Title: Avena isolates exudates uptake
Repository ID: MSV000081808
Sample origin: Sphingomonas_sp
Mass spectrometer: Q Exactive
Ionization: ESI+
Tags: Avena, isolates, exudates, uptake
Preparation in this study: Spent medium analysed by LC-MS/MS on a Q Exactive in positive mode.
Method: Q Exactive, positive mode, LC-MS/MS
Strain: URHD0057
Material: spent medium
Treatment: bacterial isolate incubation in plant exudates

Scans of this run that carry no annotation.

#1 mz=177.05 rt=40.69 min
strong (>30%): 149.0240
medium (5-30%): 98.9852 88.0225
weak (<5%): 150.0274

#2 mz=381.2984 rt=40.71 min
strong (>30%): 381.2993
medium (5-30%): 340.8835 128.9545
weak (<5%): 96.9978 71.0360 64.9340

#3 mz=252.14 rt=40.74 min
strong (>30%): 104.1078 98.9850
medium (5-30%): 241.9886 223.9783 59.0504
weak (<5%): 174.9931 144.9221 128.9541 69.0346 62.9828

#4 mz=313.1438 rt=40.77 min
strong (>30%): 149.0239 91.0551
weak (<5%): 151.0759 122.8782 118.0253 71.0867 57.0711

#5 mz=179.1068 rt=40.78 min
strong (>30%): 179.1074 57.0347
medium (5-30%): 151.0761 88.0225
weak (<5%): 70.0920 57.8953

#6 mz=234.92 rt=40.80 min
strong (>30%): 128.9541
medium (5-30%): 144.9936
weak (<5%): 179.1079

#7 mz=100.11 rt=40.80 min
strong (>30%): 83.0865 59.0615
medium (5-30%): 100.1130 55.0553
weak (<5%): 58.0298 56.9656

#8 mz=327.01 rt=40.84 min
strong (>30%): 174.9928 98.9849
medium (5-30%): 251.0011
weak (<5%): 285.9334 76.8836 62.0147

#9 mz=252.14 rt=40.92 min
strong (>30%): 104.1081 98.9849
medium (5-30%): 241.9890 238.2516 174.9921 62.9828 59.0504
weak (<5%): 95.9101 70.0856 57.0344

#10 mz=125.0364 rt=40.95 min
strong (>30%): 125.0368 111.0213
medium (5-30%): 119.0201
weak (<5%): 94.0214

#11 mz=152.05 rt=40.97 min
strong (>30%): 152.0478
medium (5-30%): 59.0741 58.0662
weak (<5%): 90.9403 53.9703

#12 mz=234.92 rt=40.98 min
strong (>30%): 128.9541
medium (5-30%): 144.9937
weak (<5%): 179.1065

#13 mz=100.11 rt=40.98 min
strong (>30%): 83.0865 59.0615
medium (5-30%): 100.1128 55.0553
weak (<5%): 60.0454 58.0298

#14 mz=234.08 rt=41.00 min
strong (>30%): 128.9541
medium (5-30%): 234.0765 144.9936
weak (<5%): 112.0739 88.0221

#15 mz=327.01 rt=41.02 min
strong (>30%): 174.9928 98.9851
medium (5-30%): 251.0011
weak (<5%): 180.9708 148.9737 114.8804

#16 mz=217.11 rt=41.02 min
strong (>30%): 217.1074 173.0809 155.0708
medium (5-30%): 199.0961 111.0448
weak (<5%): 212.8390

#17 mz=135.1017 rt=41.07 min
strong (>30%): 94.0660
medium (5-30%): 121.8791 107.0494 63.9726

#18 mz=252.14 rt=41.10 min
strong (>30%): 104.1075 98.9850
medium (5-30%): 241.9890 136.0621 62.9828 59.0502
weak (<5%): 223.9799 180.2154 131.0559 121.0061

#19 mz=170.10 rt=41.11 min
strong (>30%): 170.0970 89.0718 72.0454
medium (5-30%): 128.9542 83.0865

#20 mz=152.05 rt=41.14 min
strong (>30%): 152.0479
medium (5-30%): 59.0741 58.0663
weak (<5%): 124.8930 103.9274

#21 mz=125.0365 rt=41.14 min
strong (>30%): 125.0369 111.0213
medium (5-30%): 119.0190
weak (<5%): 67.9341

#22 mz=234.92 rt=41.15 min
strong (>30%): 128.9541
medium (5-30%): 144.9939
weak (<5%): 179.1076

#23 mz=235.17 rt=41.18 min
strong (>30%): 235.1701 128.9542
weak (<5%): 220.1059 144.9943 94.0889 69.9070 69.0202

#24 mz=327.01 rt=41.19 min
strong (>30%): 174.9928 98.9850
medium (5-30%): 251.0003
weak (<5%): 309.9577 250.0759 184.1800 130.0076

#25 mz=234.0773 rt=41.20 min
strong (>30%): 128.9541
medium (5-30%): 234.0776 144.9932 112.0742
weak (<5%): 212.8441 111.0909 88.0228

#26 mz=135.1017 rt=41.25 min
strong (>30%): 125.1971 94.0661 85.3516 84.8685 74.4018 73.2471 73.0659 69.4541 64.2523 55.3925

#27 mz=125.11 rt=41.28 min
strong (>30%): 125.1079 111.0213
weak (<5%): 50.0487

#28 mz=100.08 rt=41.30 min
strong (>30%): 100.0764 59.0614
medium (5-30%): 83.0863 55.0553
weak (<5%): 60.0454

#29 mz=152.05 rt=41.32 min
strong (>30%): 152.0477
medium (5-30%): 59.0740 58.0662
weak (<5%): 143.0783 134.0601 93.0706

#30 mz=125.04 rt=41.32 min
strong (>30%): 125.0368 111.0212
medium (5-30%): 69.0456
weak (<5%): 96.0445 79.8859

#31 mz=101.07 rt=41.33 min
strong (>30%): 59.0615
medium (5-30%): 83.0863
weak (<5%): 101.0718 74.0972 74.0611 60.0455 55.0553

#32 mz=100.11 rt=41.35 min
strong (>30%): 59.0615
medium (5-30%): 100.1128 83.0864 60.0455 55.0553

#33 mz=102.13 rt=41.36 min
strong (>30%): 102.1285 59.0615
medium (5-30%): 74.0974 74.0613 60.0647 60.0455
weak (<5%): 58.0662

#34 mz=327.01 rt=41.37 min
strong (>30%): 174.9926 98.9849
medium (5-30%): 251.0010
weak (<5%): 273.2714 169.8635 154.0620 118.0252 82.0927 81.8873

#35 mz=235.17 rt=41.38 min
strong (>30%): 235.1701 128.9541
medium (5-30%): 144.9939
weak (<5%): 212.8304 61.0681

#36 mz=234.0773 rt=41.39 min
strong (>30%): 144.9938 128.9543
medium (5-30%): 234.0787 232.0568 174.9910 149.9173 113.1085 68.9530

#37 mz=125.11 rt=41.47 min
strong (>30%): 125.1079 111.0213
weak (<5%): 99.0668 69.0455

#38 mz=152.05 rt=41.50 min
strong (>30%): 152.0477
medium (5-30%): 59.0741 58.0663

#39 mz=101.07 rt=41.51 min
strong (>30%): 59.0615
medium (5-30%): 101.0718 60.0455
weak (<5%): 83.0864 74.0974 55.0553

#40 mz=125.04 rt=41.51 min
strong (>30%): 125.0368 111.0212
weak (<5%): 69.0457 64.9489

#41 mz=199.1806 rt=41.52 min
strong (>30%): 199.1813 100.0766 74.0974
medium (5-30%): 111.1176 69.0709
weak (<5%): 83.0863

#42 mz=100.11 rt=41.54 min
strong (>30%): 59.0615
medium (5-30%): 83.0864 55.0554
weak (<5%): 100.1129 60.0455 58.0298

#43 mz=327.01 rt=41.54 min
strong (>30%): 174.9927 98.9849
medium (5-30%): 251.0003
weak (<5%): 124.9857 91.0554 88.1019

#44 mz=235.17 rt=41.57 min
strong (>30%): 235.1699 128.9541
medium (5-30%): 144.9934
weak (<5%): 58.9954 57.9682 50.9255

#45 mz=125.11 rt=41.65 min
strong (>30%): 125.1079 111.0212
weak (<5%): 122.8445 69.0458

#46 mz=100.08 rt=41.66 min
strong (>30%): 100.0765 59.0615
medium (5-30%): 83.0864 60.0456 55.0554

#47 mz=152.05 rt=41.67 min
strong (>30%): 152.0478
medium (5-30%): 59.0740 58.0662
weak (<5%): 139.9761 89.0610

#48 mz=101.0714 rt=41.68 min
strong (>30%): 59.0615
medium (5-30%): 101.0718 60.0455
weak (<5%): 83.0864 74.0973

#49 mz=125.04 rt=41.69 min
strong (>30%): 125.0367 111.0212
medium (5-30%): 69.0458
weak (<5%): 110.0840 67.9691 58.0439

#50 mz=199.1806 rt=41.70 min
strong (>30%): 199.1816 100.0765 74.0975
medium (5-30%): 111.1175 69.0709
weak (<5%): 175.9864

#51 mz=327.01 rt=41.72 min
strong (>30%): 174.9925 98.9850
medium (5-30%): 251.0012
weak (<5%): 124.0017 101.0694

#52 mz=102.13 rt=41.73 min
strong (>30%): 102.1285 59.0615
medium (5-30%): 74.0974 60.0649 60.0455
weak (<5%): 74.0610 58.0662

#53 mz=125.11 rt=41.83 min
strong (>30%): 125.1079
medium (5-30%): 111.0213
weak (<5%): 119.9179 84.0631 69.0456 61.0012 57.0710

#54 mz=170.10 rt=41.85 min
strong (>30%): 170.0970 89.0718 72.0453
medium (5-30%): 83.0864
weak (<5%): 60.9001

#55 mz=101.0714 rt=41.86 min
strong (>30%): 59.0615
medium (5-30%): 101.0718 60.0455
weak (<5%): 83.0864

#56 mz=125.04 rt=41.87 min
strong (>30%): 125.0367 111.0212 69.0458
medium (5-30%): 110.0846 57.0711

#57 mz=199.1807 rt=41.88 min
strong (>30%): 199.1814 74.0974
medium (5-30%): 111.1176 100.0766 69.0709
weak (<5%): 83.0868

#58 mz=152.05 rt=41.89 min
strong (>30%): 152.0477
medium (5-30%): 59.0741 58.0662
weak (<5%): 126.3790 85.3016 84.6995 77.7539 69.2473

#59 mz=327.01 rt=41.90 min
strong (>30%): 174.9928 98.9850
medium (5-30%): 251.0009
weak (<5%): 163.8758

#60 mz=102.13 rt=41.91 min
strong (>30%): 102.1286 59.0615
medium (5-30%): 74.0975
weak (<5%): 74.0611 60.0649 60.0456 58.0662

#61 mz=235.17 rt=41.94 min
strong (>30%): 235.1702
medium (5-30%): 144.9935
weak (<5%): 228.1534 220.1297 179.1076 128.9539 112.0736 92.0976

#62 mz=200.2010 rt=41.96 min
strong (>30%): 200.2014 74.0974
medium (5-30%): 111.1174 100.0764 69.0709
weak (<5%): 112.1211 75.1007 73.9691

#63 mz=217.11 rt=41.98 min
strong (>30%): 217.1068 173.0821 155.0709
medium (5-30%): 111.0453
weak (<5%): 148.8265 115.1116

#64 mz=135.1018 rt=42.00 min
strong (>30%): 73.0660
medium (5-30%): 130.3073 102.0308 100.6770

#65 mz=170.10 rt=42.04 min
strong (>30%): 170.0970 89.0719 72.0454
weak (<5%): 108.8694

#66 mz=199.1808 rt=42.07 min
strong (>30%): 199.1814 111.1175 100.0765 74.0975
medium (5-30%): 69.0710
weak (<5%): 175.9858 111.1474

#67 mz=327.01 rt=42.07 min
strong (>30%): 174.9929 98.9851
medium (5-30%): 251.0004
weak (<5%): 316.0864 217.8348

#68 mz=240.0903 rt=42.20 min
strong (>30%): 240.0912 73.0294
medium (5-30%): 168.0694 89.0605 73.9718

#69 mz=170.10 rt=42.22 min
strong (>30%): 170.0971 89.0719 72.0454
weak (<5%): 83.0862 77.0984

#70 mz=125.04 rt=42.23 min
strong (>30%): 125.0368 111.0213
weak (<5%): 105.8462 97.9567 91.8958 69.0459

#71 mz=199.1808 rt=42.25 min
strong (>30%): 199.1814 100.0766 74.0975
medium (5-30%): 111.1176 69.0709
weak (<5%): 192.1586 117.1026 99.1333 83.0863 71.0500

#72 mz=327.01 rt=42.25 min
strong (>30%): 174.9929 98.9850
medium (5-30%): 251.0009
weak (<5%): 256.3219 235.0729 120.0624 105.8618 96.9118

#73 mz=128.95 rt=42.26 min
strong (>30%): 83.0864 62.9828 55.0553
medium (5-30%): 88.0770 59.9578

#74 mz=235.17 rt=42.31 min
strong (>30%): 235.1698
medium (5-30%): 144.9938

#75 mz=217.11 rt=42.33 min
strong (>30%): 217.1066 173.0816
medium (5-30%): 155.0708 145.1850 111.0449

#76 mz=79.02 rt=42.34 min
strong (>30%): 79.0222 63.9988
medium (5-30%): 62.0198 61.0118
weak (<5%): 68.8018 61.8428 60.4959 60.1197

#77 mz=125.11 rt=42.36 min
strong (>30%): 125.1081 111.0215
weak (<5%): 67.9484

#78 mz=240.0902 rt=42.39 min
strong (>30%): 240.0907 73.0293
medium (5-30%): 168.0696 133.0866 89.0605

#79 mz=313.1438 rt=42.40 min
strong (>30%): 149.0238 91.0551
medium (5-30%): 188.7906

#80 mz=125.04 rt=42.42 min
strong (>30%): 125.0368 111.0212
medium (5-30%): 82.0429

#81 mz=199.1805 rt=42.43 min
strong (>30%): 199.1813 100.0765 74.0974
medium (5-30%): 111.1175 69.0709
weak (<5%): 192.0227 175.9861 117.1031 72.0453

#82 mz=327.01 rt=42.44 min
strong (>30%): 174.9928 98.9851
medium (5-30%): 251.0000
weak (<5%): 247.9283 212.8369 118.9534 88.1020 86.0135 72.0378 59.9446

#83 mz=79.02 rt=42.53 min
strong (>30%): 79.0222 63.9988
medium (5-30%): 61.0118
weak (<5%): 62.0196

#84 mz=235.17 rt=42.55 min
strong (>30%): 235.1703
medium (5-30%): 179.1077 144.9937
weak (<5%): 208.1335 152.9010 127.8917 70.9140

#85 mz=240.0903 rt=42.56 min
strong (>30%): 240.0910 73.0294
medium (5-30%): 168.0693 89.0603
weak (<5%): 103.1043

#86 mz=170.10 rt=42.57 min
strong (>30%): 170.0970 89.0718 72.0454
medium (5-30%): 83.0865

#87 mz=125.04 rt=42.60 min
strong (>30%): 125.0369 111.0213
weak (<5%): 104.8833 83.0620 64.9761

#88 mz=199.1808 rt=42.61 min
strong (>30%): 199.1815 74.0975
medium (5-30%): 111.1177 100.0765 69.0710
weak (<5%): 117.1031 83.0865

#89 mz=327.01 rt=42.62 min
strong (>30%): 174.9930 98.9851
medium (5-30%): 251.0012
weak (<5%): 188.1473 130.0508 104.0389 99.8805 51.9796

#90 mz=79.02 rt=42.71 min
strong (>30%): 79.0222 63.9988
medium (5-30%): 61.0117
weak (<5%): 62.0196 51.8395

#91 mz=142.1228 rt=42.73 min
strong (>30%): 142.1232 60.0455
medium (5-30%): 116.8387 83.0864 67.0284 55.0553

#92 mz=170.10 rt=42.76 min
strong (>30%): 170.0969 89.0718 72.0454
weak (<5%): 92.0498 83.0865

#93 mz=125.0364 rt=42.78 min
strong (>30%): 125.0368 111.0213
weak (<5%): 59.9393 54.0396 53.9397

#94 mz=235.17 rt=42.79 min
strong (>30%): 235.1696
medium (5-30%): 145.9975 144.9935
weak (<5%): 138.1386 78.9197 76.9508 71.0952 69.0754

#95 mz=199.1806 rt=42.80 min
strong (>30%): 199.1814 74.0974
medium (5-30%): 111.1176 100.0766 69.0708
weak (<5%): 117.1028 83.0866

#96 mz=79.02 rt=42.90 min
strong (>30%): 79.0222 63.9988
medium (5-30%): 62.0196 61.0118

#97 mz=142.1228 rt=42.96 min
strong (>30%): 142.1231 60.0455
medium (5-30%): 100.0519 83.0865 55.0554

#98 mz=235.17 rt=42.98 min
strong (>30%): 235.1703
medium (5-30%): 144.9934
weak (<5%): 223.0259 62.0495
